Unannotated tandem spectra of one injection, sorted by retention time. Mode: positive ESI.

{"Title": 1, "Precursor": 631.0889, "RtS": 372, "mzs": [631.093,629.094,557.140,411.065,413.063,595.110,593.119,559.140,140.052,558.140,415.053,375.090,565.952,276.091], "intensities": [100.00,84.91,27.42,24.24,24.00,18.40,17.30,14.25,11.69,11.57,10.84,8.77,8.77,8.40]}

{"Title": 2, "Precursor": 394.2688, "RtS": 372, "mzs": [394.272,392.306,392.249,282.309,253.024,159.069,240.147,371.112,278.048,345.134,160.067,301.939,392.351,119.084], "intensities": [100.00,32.52,14.51,9.79,9.27,8.92,8.74,8.74,8.57,8.57,8.22,8.22,8.22,8.04]}

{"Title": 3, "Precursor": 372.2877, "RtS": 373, "mzs": [372.289,105.069,122.097,338.306,346.070,125.013,134.102,263.071,123.045,119.086,170.120,264.014,159.122,259.927], "intensities": [100.00,23.14,22.13,19.31,12.67,11.67,11.47,11.07,10.86,10.66,10.66,10.66,10.46,10.46]}

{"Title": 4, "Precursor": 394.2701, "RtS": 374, "mzs": [394.273,354.004,353.187,188.084,249.158,392.226,392.316,183.058,342.113,350.884,153.068,360.269,265.141,342.179], "intensities": [100.00,8.83,7.98,7.50,7.14,7.14,7.14,5.93,5.80,5.68,5.56,5.56,5.44,5.44]}

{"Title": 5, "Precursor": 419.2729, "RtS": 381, "mzs": [419.276,417.262,140.052,183.059,231.071,262.069,321.139,377.665,197.131,233.078,293.079,388.224,393.242,263.836], "intensities": [100.00,25.05,15.54,9.64,8.19,7.47,7.47,7.35,6.87,6.63,6.63,6.38,6.38,6.26]}

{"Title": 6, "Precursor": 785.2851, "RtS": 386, "mzs": [331.224,477.055,479.051,375.248,332.227,205.040,481.049,441.077,140.053,480.051,478.051,376.247,158.092,385.197], "intensities": [100.00,83.45,54.54,47.17,38.60,30.18,24.35,15.77,15.00,14.70,12.87,11.94,9.80,8.88]}

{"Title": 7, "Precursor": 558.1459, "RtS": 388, "mzs": [558.149,522.173,524.171,140.053,523.173,112.021,251.084,154.000,290.109,441.025,197.078,157.083,525.173,183.056], "intensities": [100.00,26.05,20.45,10.33,6.29,6.09,5.54,5.13,5.13,4.65,4.51,4.38,4.38,4.31]}

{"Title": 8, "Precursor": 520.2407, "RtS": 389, "mzs": [520.244,140.056,375.251,394.075,295.230,507.509,462.173,487.113,310.074,321.054,418.212,323.211,139.043,517.130], "intensities": [100.00,7.98,7.08,6.52,6.40,6.29,6.07,6.07,5.95,5.95,5.62,5.28,5.17,5.17]}

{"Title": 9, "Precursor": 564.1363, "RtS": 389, "mzs": [562.141,561.152,526.159,561.403,524.164,525.180,527.175,123.049,560.148,562.425,121.110,183.057,405.170,302.098], "intensities": [100.00,32.08,15.54,12.66,11.10,10.99,10.32,7.21,7.21,6.77,6.66,6.33,6.10,5.99]}

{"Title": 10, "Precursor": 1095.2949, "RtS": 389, "mzs": [560.145,558.147,562.145,561.149,559.148,524.166,522.172,563.143,523.174,388.478,560.233,507.993,525.175,226.956], "intensities": [100.00,88.87,37.08,27.34,25.34,22.30,18.66,10.80,9.63,6.93,6.69,6.34,6.34,6.10]}

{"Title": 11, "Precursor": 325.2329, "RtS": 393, "mzs": [325.233,323.220,278.072,180.113,277.220,151.044,143.159,279.078,209.205,227.096,307.256,203.108,146.975,171.017], "intensities": [100.00,9.47,8.97,8.80,8.31,7.97,7.81,7.48,7.14,7.14,7.14,6.81,6.65,6.65]}

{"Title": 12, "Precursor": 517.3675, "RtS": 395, "mzs": [517.369,235.092,305.181,379.920,515.342,142.120,385.921,165.056,268.969,475.197,497.212,208.136,253.075,501.310], "intensities": [100.00,17.29,10.03,10.03,8.84,7.92,7.92,7.39,7.26,7.26,7.26,7.12,7.12,7.12]}

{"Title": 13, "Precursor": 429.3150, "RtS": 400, "mzs": [429.319,397.195,140.051,166.038,396.283,387.182,227.078,409.050,226.950,427.059,414.139,161.134,255.219,360.145], "intensities": [100.00,17.16,15.16,12.54,12.41,10.90,10.65,9.15,8.65,8.27,8.15,7.02,7.02,7.02]}

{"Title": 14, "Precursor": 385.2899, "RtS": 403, "mzs": [385.292,275.084,383.170,132.118,249.117,165.090,303.117,314.880,237.076,308.164,117.996,298.275,238.088,288.073], "intensities": [100.00,8.44,7.35,7.02,6.25,6.14,5.92,5.92,5.37,5.37,5.26,5.26,5.15,5.15]}

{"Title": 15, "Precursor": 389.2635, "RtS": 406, "mzs": [389.267,169.102,331.130,345.222,204.104,349.205,140.050,149.015,234.073,347.255,199.789,287.107,386.299,199.131], "intensities": [100.00,8.86,8.41,7.66,7.51,7.51,7.35,7.35,7.35,7.35,7.21,7.06,6.91,6.76]}

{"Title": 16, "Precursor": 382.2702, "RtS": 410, "mzs": [382.268,140.054,253.150,305.208,271.152,380.664,227.123,341.656,353.671,250.110,220.070,269.187,317.195,185.077], "intensities": [100.00,13.53,12.54,11.55,10.28,8.03,7.89,7.89,7.75,7.46,7.18,7.04,6.90,6.76]}

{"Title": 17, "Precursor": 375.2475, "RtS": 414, "mzs": [375.249,297.239,140.055,322.313,357.304,292.140,221.182,122.094,268.036,248.085,318.176,337.235,345.175,373.156], "intensities": [100.00,8.56,7.12,6.06,4.06,3.95,3.78,3.72,3.39,3.11,3.11,3.11,3.11,3.11]}

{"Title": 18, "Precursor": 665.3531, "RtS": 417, "mzs": [297.240,389.264,298.244,443.087,208.075,375.267,239.087,178.063,221.137,263.132,183.058,365.185,127.059,142.082], "intensities": [100.00,24.49,14.53,13.49,11.62,11.21,11.00,10.79,10.79,10.58,10.38,10.38,10.17,9.96]}

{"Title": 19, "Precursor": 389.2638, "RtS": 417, "mzs": [389.266,276.083,219.180,237.116,341.072,140.045,167.028,280.990,366.651,387.063,249.120,112.025,244.142,307.117], "intensities": [100.00,5.18,4.04,3.97,3.97,3.90,3.90,3.69,3.69,3.55,3.48,3.41,3.41,3.41]}

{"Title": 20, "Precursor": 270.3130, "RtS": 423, "mzs": [270.316,268.263,139.034,220.079,267.171,135.049,139.888,140.005,127.149,256.841,215.128,208.108,159.117,150.910], "intensities": [100.00,15.45,8.32,8.17,8.03,7.73,7.58,7.58,7.28,7.28,6.84,6.69,6.54,6.39]}

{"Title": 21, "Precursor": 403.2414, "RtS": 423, "mzs": [403.246,181.058,204.057,257.160,219.039,292.896,288.121,238.095,256.908,179.071,140.059,376.723,152.058,173.014], "intensities": [100.00,16.08,9.61,9.43,9.24,9.24,9.06,8.69,8.69,8.50,8.14,8.14,7.95,7.76]}

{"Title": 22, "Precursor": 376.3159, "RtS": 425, "mzs": [376.318,140.053,265.170,121.108,196.166,293.247,345.689,374.228,220.934,223.107,339.226,127.037,282.142,374.278], "intensities": [100.00,7.97,7.37,5.83,5.83,5.83,5.83,5.71,5.59,5.59,5.47,5.23,4.99,4.99]}

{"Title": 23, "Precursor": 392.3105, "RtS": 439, "mzs": [392.314,221.176,250.176,374.301,236.162,220.165,290.208,375.307,222.181,164.106,136.073,390.268,376.316,122.054], "intensities": [100.00,39.60,33.67,26.51,14.23,11.54,8.18,7.73,6.46,6.34,5.11,4.70,4.58,4.25]}

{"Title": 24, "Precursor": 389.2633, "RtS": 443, "mzs": [262.179,374.300,389.266,221.176,342.235,164.107,263.181,161.061,150.092,234.174,235.092,64.092,201.035,215.946], "intensities": [100.00,18.66,8.54,7.76,6.19,5.50,5.50,5.30,5.01,5.01,5.01,4.91,4.71,4.71]}

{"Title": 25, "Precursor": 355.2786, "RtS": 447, "mzs": [355.282,336.296,288.924,140.050,331.301,345.168,317.024,224.205,295.285,213.208,346.674,352.324,353.215,185.999], "intensities": [100.00,10.08,7.26,5.96,3.29,3.29,3.08,2.98,2.93,2.87,2.82,2.77,2.72,2.66]}

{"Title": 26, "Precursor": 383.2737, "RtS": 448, "mzs": [383.275,214.180,183.057,216.152,327.234,381.219,312.320,157.100,260.215,362.148,227.195,181.060,270.237,343.177], "intensities": [100.00,16.74,12.26,10.70,9.73,9.53,9.14,8.95,8.75,8.75,8.56,8.37,8.37,8.37]}

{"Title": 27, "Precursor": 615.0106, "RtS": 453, "mzs": [140.053,254.111,615.012,613.017,157.082,235.090,599.001,231.046,594.996,597.005,414.931,613.359,412.939,577.033], "intensities": [100.00,24.26,22.88,18.74,17.36,15.58,15.38,14.60,13.81,13.81,13.61,11.64,11.44,11.05]}

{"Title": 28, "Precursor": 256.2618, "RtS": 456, "mzs": [256.263,141.057,195.908,220.136,136.123,224.208,175.154,224.915,201.130,97.890,214.923,235.097,254.089,142.054], "intensities": [100.00,9.69,8.53,7.00,6.23,6.04,5.47,5.47,5.18,4.89,4.89,4.89,4.89,4.79]}

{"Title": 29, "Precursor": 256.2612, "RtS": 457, "mzs": [256.262,236.089,237.081,254.120,144.141,235.140,140.071,211.086,116.108,236.130,141.055,250.255,191.180,141.163], "intensities": [100.00,5.57,3.92,3.39,2.81,2.81,2.76,2.66,2.57,2.52,2.47,2.47,2.42,2.37]}

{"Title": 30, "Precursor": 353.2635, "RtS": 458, "mzs": [353.266,335.295,336.298,303.182,207.178,212.201,134.106,277.150,307.298,220.937,288.926,123.114,153.976,95.091], "intensities": [100.00,43.14,19.19,11.69,9.52,8.51,8.08,8.08,8.08,7.65,7.65,7.50,7.50,7.21]}

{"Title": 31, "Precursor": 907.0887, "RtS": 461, "mzs": [305.094,905.107,306.098,907.101,429.080,411.068,837.148,904.150,158.964,205.905,319.146,466.059,206.034,529.619], "intensities": [100.00,19.92,16.44,15.37,9.49,8.56,8.56,7.49,6.95,6.95,6.95,6.95,6.82,6.82]}

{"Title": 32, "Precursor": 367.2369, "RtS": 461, "mzs": [367.239,172.113,365.267,156.145,116.051,365.198,261.045,258.882,327.201,205.095,338.749,330.707,116.001,167.040], "intensities": [100.00,4.30,3.42,2.92,2.21,2.21,1.79,1.60,1.57,1.54,1.54,1.49,1.46,1.46]}

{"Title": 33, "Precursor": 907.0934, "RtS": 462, "mzs": [305.092,907.100,306.091,307.089,905.092,399.184,427.056,449.499,191.139,388.230,429.071,107.099,367.237,742.779], "intensities": [100.00,19.73,18.82,8.75,5.42,4.38,4.10,4.10,4.03,3.96,3.96,3.89,3.89,3.75]}

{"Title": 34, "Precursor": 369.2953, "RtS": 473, "mzs": [369.298,367.236,327.233,345.230,319.021,155.081,341.249,78.888,288.924,314.191,141.054,279.234,239.087,350.329], "intensities": [100.00,13.42,10.60,5.98,5.38,5.30,4.96,4.70,4.53,4.36,4.27,4.27,4.19,4.02]}

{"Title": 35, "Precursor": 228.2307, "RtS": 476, "mzs": [228.231,131.003,149.008,140.058,186.954,145.928,212.136,197.142,194.128,205.112,169.061,135.122,203.130,132.005], "intensities": [100.00,28.66,14.92,13.31,12.13,8.92,8.62,8.48,8.33,8.18,8.04,7.46,7.46,7.02]}

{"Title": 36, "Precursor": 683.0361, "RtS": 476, "mzs": [683.039,140.053,353.267,681.040,354.267,562.327,157.080,503.259,428.061,108.969,142.052,602.725,124.020,149.062], "intensities": [100.00,62.74,54.98,40.87,12.88,8.03,7.89,7.48,7.34,7.20,7.20,7.20,7.06,7.06]}

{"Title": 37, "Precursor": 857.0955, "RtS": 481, "mzs": [857.104,855.101,785.150,783.148,787.140,821.118,819.129,786.155,823.119,824.126,788.142,822.121,825.115,670.307], "intensities": [100.00,62.74,53.22,33.23,28.88,22.36,20.96,15.86,13.90,11.94,11.08,10.64,8.36,8.03]}

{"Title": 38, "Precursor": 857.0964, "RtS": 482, "mzs": [857.101,855.105,785.147,783.146,784.155,821.123,786.152,787.143,823.118,822.126,824.127,819.129,789.136,140.053], "intensities": [100.00,50.98,39.33,24.84,24.45,20.09,14.00,12.70,12.59,6.76,6.21,5.88,5.83,5.07]}

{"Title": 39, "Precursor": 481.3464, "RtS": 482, "mzs": [481.348,140.055,168.065,335.928,145.082,411.068,353.264,384.086,182.082,255.064,323.888,166.057,209.154,442.071], "intensities": [100.00,18.10,15.30,11.94,11.00,11.00,10.08,9.52,9.33,9.33,9.14,8.95,8.58,8.40]}

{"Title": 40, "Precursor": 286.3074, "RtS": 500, "mzs": [286.310,220.937,284.291,267.131,169.048,211.986,265.160,113.895,209.963,60.092,107.085,266.156,225.223,225.115], "intensities": [100.00,18.82,7.88,7.48,6.94,6.14,6.14,5.47,5.47,5.21,5.07,5.07,4.81,4.67]}

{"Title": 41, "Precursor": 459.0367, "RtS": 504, "mzs": [408.058,410.056,249.103,140.054,428.064,459.039,457.312,426.062,407.050,157.081,209.073,427.064,183.058,268.008], "intensities": [100.00,64.89,61.47,41.19,33.01,28.08,24.48,24.29,20.12,18.21,18.03,16.88,16.32,16.32]}

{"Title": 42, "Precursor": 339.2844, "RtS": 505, "mzs": [339.288,324.340,174.125,271.193,79.958,95.093,315.145,337.108,337.203,324.831,176.836,206.148,292.124,228.996], "intensities": [100.00,7.37,7.26,6.29,6.05,6.05,5.93,5.93,5.93,5.80,5.56,5.56,5.44,5.32]}

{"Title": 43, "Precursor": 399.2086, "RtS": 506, "mzs": [399.210,160.970,283.267,172.068,256.238,271.042,240.885,141.976,209.139,339.894,115.098,153.132,345.105,127.006], "intensities": [100.00,7.80,7.66,7.09,7.09,6.95,6.81,6.67,6.67,6.67,6.52,6.52,6.38,6.10]}

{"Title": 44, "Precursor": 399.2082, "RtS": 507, "mzs": [399.211,140.053,397.322,157.080,373.208,133.984,365.680,235.882,275.073,171.145,395.865,292.814,370.130,371.334], "intensities": [100.00,1.59,1.57,1.28,1.26,1.16,1.08,1.05,1.03,0.99,0.99,0.93,0.93,0.93]}

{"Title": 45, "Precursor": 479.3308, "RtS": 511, "mzs": [479.334,155.068,249.103,183.058,410.059,439.118,307.934,294.151,470.023,196.950,477.341,219.018,230.102,272.946], "intensities": [100.00,6.24,5.34,5.02,4.76,3.92,3.80,3.60,3.54,3.41,3.41,3.22,3.22,3.22]}

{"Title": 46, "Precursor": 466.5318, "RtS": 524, "mzs": [466.534,140.052,449.250,402.147,445.012,463.219,342.098,403.062,141.966,230.120,367.234,432.122,226.943,261.115], "intensities": [100.00,12.34,4.18,4.05,3.68,3.62,3.49,3.49,3.24,3.24,3.18,3.05,2.99,2.99]}

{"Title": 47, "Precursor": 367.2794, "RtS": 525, "mzs": [367.283,301.211,232.095,258.891,342.050,304.857,352.355,365.130,182.896,312.008,365.178,299.127,314.336,365.257], "intensities": [100.00,13.57,9.28,8.75,8.75,7.68,7.50,7.14,6.96,6.96,6.96,6.79,6.79,6.79]}

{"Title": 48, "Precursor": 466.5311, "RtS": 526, "mzs": [466.535,140.053,330.907,382.839,463.784,430.082,445.374,220.934,461.066,152.997,463.377,430.288,449.327,169.087], "intensities": [100.00,6.38,4.72,3.52,3.47,3.27,2.86,2.81,2.81,2.61,2.61,2.56,2.56,2.46]}

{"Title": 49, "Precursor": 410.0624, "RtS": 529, "mzs": [140.053,410.063,392.079,391.077,393.077,373.087,374.082,181.041,394.070,371.163,252.994,183.034,141.055,375.094], "intensities": [100.00,87.79,73.68,47.95,47.51,23.71,16.13,13.21,12.23,10.17,9.85,9.20,9.09,9.09]}

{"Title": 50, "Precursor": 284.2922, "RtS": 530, "mzs": [284.294,177.164,268.301,282.275,256.234,169.019,246.076,247.179,108.100,150.135,247.139,267.222,274.717,240.091], "intensities": [100.00,2.65,1.84,1.68,1.55,1.42,1.42,1.42,1.36,1.36,1.31,1.28,1.26,1.23]}

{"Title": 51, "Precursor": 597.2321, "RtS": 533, "mzs": [597.234,271.090,362.139,258.079,243.071,286.095,363.143,244.079,475.023,158.961,245.055,300.954,344.203,215.256], "intensities": [100.00,24.78,24.33,22.74,22.52,18.69,15.32,14.42,13.29,12.16,11.71,11.71,11.49,11.26]}

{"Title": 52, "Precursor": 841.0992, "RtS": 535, "mzs": [841.106,395.070,839.104,397.069,396.076,431.051,285.102,226.950,469.173,433.045,399.064,398.067,805.125,432.052], "intensities": [100.00,43.82,36.79,31.10,16.97,15.20,13.01,12.36,11.30,11.18,8.75,8.64,8.16,6.27]}

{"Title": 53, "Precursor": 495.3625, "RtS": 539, "mzs": [495.365,226.952,381.290,288.921,254.987,356.908,428.066,493.313,493.558,382.293,432.172,453.516,461.117,137.128], "intensities": [100.00,1.92,1.42,1.25,1.06,0.85,0.83,0.82,0.82,0.80,0.74,0.69,0.69,0.68]}

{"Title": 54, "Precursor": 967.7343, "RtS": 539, "mzs": [495.364,496.367,226.947,495.311,497.371,358.154,615.169,366.110,677.151,288.917,315.141,220.936,496.434,375.248], "intensities": [100.00,23.29,6.82,5.90,5.90,5.59,5.59,5.29,5.19,5.09,4.98,4.88,4.78,4.58]}

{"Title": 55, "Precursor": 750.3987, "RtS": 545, "mzs": [709.377,711.379,712.383,710.380,526.317,301.064,437.188,734.369,748.250,288.106,462.896,596.867,243.101,315.017], "intensities": [100.00,30.35,30.35,26.90,9.92,9.35,8.97,8.78,8.59,8.20,8.20,8.20,8.01,8.01]}

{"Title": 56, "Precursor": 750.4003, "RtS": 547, "mzs": [709.379,711.379,710.386,288.924,713.360,140.057,714.035,712.385,709.146,647.813,158.962,251.078,356.912,747.342], "intensities": [100.00,37.13,24.87,12.08,11.19,10.48,10.30,9.77,9.41,9.06,8.88,8.70,8.70,8.70]}

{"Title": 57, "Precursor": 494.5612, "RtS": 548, "mzs": [494.567,410.057,226.948,288.921,430.061,492.555,140.050,428.071,387.017,408.056,401.128,432.090,254.990,411.061], "intensities": [100.00,9.88,8.13,7.76,7.19,6.88,5.82,5.38,4.25,4.13,3.88,3.88,3.81,3.50]}

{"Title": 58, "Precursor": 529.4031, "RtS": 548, "mzs": [529.409,226.949,459.798,510.087,507.017,235.144,357.142,409.054,460.840,496.497,219.012,445.496,426.162,200.953], "intensities": [100.00,12.38,8.78,8.47,8.00,7.84,7.06,7.06,7.06,6.90,6.74,6.74,6.59,6.43]}

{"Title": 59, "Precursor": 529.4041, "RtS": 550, "mzs": [529.407,389.197,276.091,448.964,495.841,257.064,78.105,244.105,142.019,288.949,487.304,493.310,412.313,158.969], "intensities": [100.00,7.91,7.63,7.48,7.20,6.92,6.78,6.78,6.49,6.21,6.07,6.07,5.79,5.65]}

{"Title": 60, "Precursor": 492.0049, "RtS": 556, "mzs": [288.923,409.064,408.057,350.226,489.806,140.051,256.917,229.050,489.348,224.113,231.865,236.133,356.904,414.384], "intensities": [100.00,74.41,63.92,41.36,40.60,39.09,37.60,36.08,36.08,33.84,33.84,33.84,33.84,33.84]}

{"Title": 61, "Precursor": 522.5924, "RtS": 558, "mzs": [522.594,320.867,475.738,385.853,480.865,317.905,385.244,142.053,306.893,307.974,388.889,519.993,201.113,289.235], "intensities": [100.00,5.34,4.07,3.88,3.74,3.67,3.67,3.61,3.61,3.54,3.47,3.47,3.41,3.21]}

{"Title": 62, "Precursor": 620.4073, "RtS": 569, "mzs": [620.409,618.439,617.426,519.314,618.327,414.861,226.947,281.190,391.279,504.094,545.273,288.116,430.907,224.119], "intensities": [100.00,18.75,12.08,10.63,9.79,9.58,9.38,9.38,9.17,8.96,8.75,8.54,8.54,8.33]}

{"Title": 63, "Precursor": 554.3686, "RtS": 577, "mzs": [554.371,543.382,551.898,457.304,551.042,552.049,210.147,298.016,545.504,226.951,282.323,537.427,552.300,402.287], "intensities": [100.00,6.57,5.62,4.17,3.92,3.53,3.47,3.41,3.34,3.28,3.22,3.22,3.22,3.16]}

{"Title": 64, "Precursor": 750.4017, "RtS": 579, "mzs": [709.379,711.379,710.383,712.384,693.353,713.384,747.437,750.400,158.962,695.352,140.053,487.179,494.566,709.192], "intensities": [100.00,42.48,30.96,18.99,5.04,4.36,4.29,3.61,3.31,3.31,3.23,3.16,2.86,2.71]}

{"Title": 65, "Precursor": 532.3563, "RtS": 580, "mzs": [532.357,530.523,254.142,529.870,529.372,226.950,276.158,166.090,164.925,530.359,263.110,495.184,270.122,521.858], "intensities": [100.00,15.15,9.55,9.28,8.87,8.59,8.05,7.78,7.23,6.82,6.68,6.55,6.14,6.14]}

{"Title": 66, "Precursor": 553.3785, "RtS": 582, "mzs": [553.382,550.624,270.322,533.914,543.893,551.835,486.824,367.281,461.549,148.084,551.391,272.206,329.243,488.182], "intensities": [100.00,20.00,14.26,11.88,9.90,9.90,9.11,8.91,8.91,8.72,8.51,8.32,8.32,8.32]}

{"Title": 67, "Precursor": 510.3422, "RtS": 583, "mzs": [510.345,508.581,508.368,499.354,311.165,442.874,276.147,461.198,140.054,189.112,265.157,500.664,385.385,475.787], "intensities": [100.00,40.48,5.69,5.35,3.59,3.52,3.45,3.45,3.32,3.25,3.25,3.25,3.18,3.18]}

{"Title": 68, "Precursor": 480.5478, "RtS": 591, "mzs": [480.548,478.268,345.130,444.294,205.985,242.285,464.538,205.123,115.010,245.131,225.106,427.044,437.983,450.359], "intensities": [100.00,6.99,6.84,6.70,6.55,6.55,5.97,5.82,5.68,5.68,5.53,5.53,5.53,5.53]}

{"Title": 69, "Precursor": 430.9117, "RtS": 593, "mzs": [226.953,362.919,320.860,158.961,429.264,320.295,383.239,227.949,397.069,252.872,320.918,235.134,253.103,428.741], "intensities": [100.00,19.76,14.48,12.78,10.57,9.20,9.20,8.18,8.18,8.01,7.67,7.32,7.32,7.32]}

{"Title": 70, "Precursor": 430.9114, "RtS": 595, "mzs": [226.952,158.964,429.321,428.294,227.953,294.939,290.126,312.303,409.222,180.996,429.287,282.911,428.736,353.379], "intensities": [100.00,13.48,11.15,9.41,9.17,8.83,6.74,6.62,5.81,5.69,5.69,5.58,5.58,5.23]}

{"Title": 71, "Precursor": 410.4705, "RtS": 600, "mzs": [410.470,161.132,371.165,301.147,178.876,267.269,281.103,283.973,346.811,231.187,199.005,395.373,146.105,277.134], "intensities": [100.00,46.39,40.09,31.88,28.49,22.22,22.22,21.25,20.78,20.29,18.84,18.84,17.87,17.87]}

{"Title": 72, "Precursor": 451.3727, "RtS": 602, "mzs": [451.376,413.263,227.951,393.108,369.228,419.760,289.124,190.925,433.215,184.980,301.137,414.277,228.234,242.998], "intensities": [100.00,52.93,14.37,11.81,9.25,9.25,9.06,8.47,8.07,7.87,7.48,7.28,7.09,6.89]}

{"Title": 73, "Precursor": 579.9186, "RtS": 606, "mzs": [442.871,576.378,306.887,577.707,398.286,290.258,563.578,578.400,558.459,390.842,158.971,444.874,577.166,237.057], "intensities": [100.00,53.17,49.56,45.04,44.14,43.24,42.33,39.65,38.75,37.84,36.94,36.94,36.94,36.04]}

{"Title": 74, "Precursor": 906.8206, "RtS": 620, "mzs": [226.950,430.916,702.859,362.933,499.899,634.868,770.835,281.307,140.061,572.025,284.920,838.830,227.952,437.194], "intensities": [100.00,16.30,15.42,14.98,14.76,14.54,13.66,13.22,12.78,11.90,11.68,11.01,10.57,10.35]}

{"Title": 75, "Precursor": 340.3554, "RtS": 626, "mzs": [340.358,338.337,268.306,171.126,338.364,269.262,238.847,301.074,284.295,170.154,48.024,124.126,321.321,142.125], "intensities": [100.00,13.35,6.68,6.55,6.42,5.92,5.16,5.16,5.04,4.91,4.79,4.66,4.53,4.41]}

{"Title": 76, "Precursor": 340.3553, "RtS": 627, "mzs": [340.356,338.344,321.310,277.143,279.277,107.966,135.002,203.000,309.265,301.068,230.987,252.881,267.270], "intensities": [100.00,13.20,5.17,5.08,4.19,4.01,4.01,3.74,3.74,3.65,3.48,3.30,3.30]}

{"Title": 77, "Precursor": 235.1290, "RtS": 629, "mzs": [235.131,140.053,136.056,177.076,135.054], "intensities": [100.00,12.87,8.04,6.75,6.11]}

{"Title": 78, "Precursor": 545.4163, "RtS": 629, "mzs": [545.413,543.401,510.369,511.354,227.948,296.133,158.961,287.144,287.232,479.105,235.128,320.857,308.896,543.554], "intensities": [100.00,13.01,11.90,8.55,8.18,7.81,7.62,7.62,7.25,6.88,6.51,6.51,6.13,5.76]}

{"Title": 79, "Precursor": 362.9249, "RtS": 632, "mzs": [226.952,158.963,361.242,296.003,361.154,360.908,66.971,322.968,251.125,197.131,360.323,263.129,292.868,361.191], "intensities": [100.00,55.62,8.58,7.18,6.14,5.91,5.79,5.79,5.45,5.33,5.10,4.87,4.87,4.87]}

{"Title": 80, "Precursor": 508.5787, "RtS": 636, "mzs": [508.583,226.949,371.166,306.897,144.080,289.751,372.168,190.933,275.084,309.294,371.108,391.170,271.898,346.788], "intensities": [100.00,8.31,8.20,8.08,6.68,5.86,5.86,5.39,5.27,5.27,5.27,5.15,4.92,4.92]}

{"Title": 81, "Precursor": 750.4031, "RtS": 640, "mzs": [709.380,711.377,710.383,712.383,694.359,709.523,711.488,654.321,750.413,226.953,693.359], "intensities": [100.00,44.82,36.08,18.51,2.75,2.71,2.58,2.43,2.38,2.17,2.17]}

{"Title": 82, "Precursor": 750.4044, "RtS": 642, "mzs": [709.380,711.378,710.384,712.379,226.951,713.381,693.348,750.412,158.964,710.467,694.361,253.100,746.842,306.889], "intensities": [100.00,60.01,46.80,25.90,5.27,4.68,4.16,3.83,3.21,3.21,3.14,3.01,2.75,2.69]}

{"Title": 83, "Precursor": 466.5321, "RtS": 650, "mzs": [466.535,464.510,242.288,289.164,398.038,228.949,395.161,159.114,237.106,309.128,184.882,268.234,399.179,158.970], "intensities": [100.00,11.71,7.81,6.56,6.41,6.14,6.14,6.00,5.86,5.86,5.58,5.44,5.44,5.30]}

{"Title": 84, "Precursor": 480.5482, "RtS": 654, "mzs": [480.550,184.899,467.381,441.303,103.957,411.823,312.082,354.990,450.119,224.128,257.304,462.511,431.341,195.172], "intensities": [100.00,6.52,6.29,5.83,5.25,5.25,4.78,4.78,4.78,4.66,4.54,4.54,4.43,4.31]}

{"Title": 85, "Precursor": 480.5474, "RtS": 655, "mzs": [480.550,478.230,226.952,347.887,437.122,171.061,173.155,337.060,371.158,109.100,256.263,458.305,465.370,307.236], "intensities": [100.00,8.19,5.25,4.94,4.73,4.62,4.62,4.62,4.62,4.31,4.31,4.31,4.31,4.20]}

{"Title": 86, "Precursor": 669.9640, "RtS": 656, "mzs": [669.967,226.953,498.904,283.257,311.297,362.930,430.916,141.058,283.286,158.962,139.048,227.955,333.209,665.899], "intensities": [100.00,98.46,49.80,49.07,40.28,39.18,39.18,30.40,29.30,25.99,22.71,21.25,19.77,19.77]}

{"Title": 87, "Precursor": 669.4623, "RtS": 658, "mzs": [669.467,226.952,430.911,362.923,311.297,283.265,253.100,605.630,312.291,226.979,359.269,405.330,363.940,498.895], "intensities": [100.00,38.13,21.07,19.40,17.72,12.71,11.37,10.37,9.53,9.20,9.03,8.70,7.86,7.86]}

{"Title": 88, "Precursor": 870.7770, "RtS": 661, "mzs": [226.951,430.911,158.966,566.894,702.863,802.804,867.557,226.995,568.883,634.879,362.926,556.787,703.946,788.780], "intensities": [100.00,41.92,32.35,26.88,21.41,17.31,15.26,13.89,13.89,13.89,13.67,12.76,12.52,12.52]}

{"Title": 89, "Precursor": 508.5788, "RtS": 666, "mzs": [508.578,371.154,266.290,490.531,270.327,226.951,441.149,471.827,264.933,456.831,362.929,440.147,498.901,257.232], "intensities": [100.00,22.00,12.62,11.61,11.41,10.18,10.18,9.57,9.37,9.37,9.17,9.17,9.17,8.96]}

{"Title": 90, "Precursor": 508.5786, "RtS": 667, "mzs": [508.579,506.559,256.261,505.496,469.340,331.727,372.162,471.783,505.460,413.160,439.151,270.313,269.961,252.878], "intensities": [100.00,20.03,15.67,12.55,10.46,10.28,9.58,8.71,8.71,8.54,8.54,8.19,7.84,7.67]}

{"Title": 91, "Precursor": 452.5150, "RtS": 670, "mzs": [452.518,385.174,373.385,450.242,298.945,450.548,450.459,387.155,214.157,295.336,256.276,83.024,449.217,202.864], "intensities": [100.00,7.89,7.21,7.09,6.87,6.63,6.06,5.95,5.61,5.49,5.38,5.04,5.04,4.92]}

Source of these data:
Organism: Cyanobacteria
Mass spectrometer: maXis
Preparation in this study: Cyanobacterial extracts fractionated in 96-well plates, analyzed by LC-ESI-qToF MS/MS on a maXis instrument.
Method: LC-ESI-qToF MS/MS, maXis
Project: Cyanobacteria
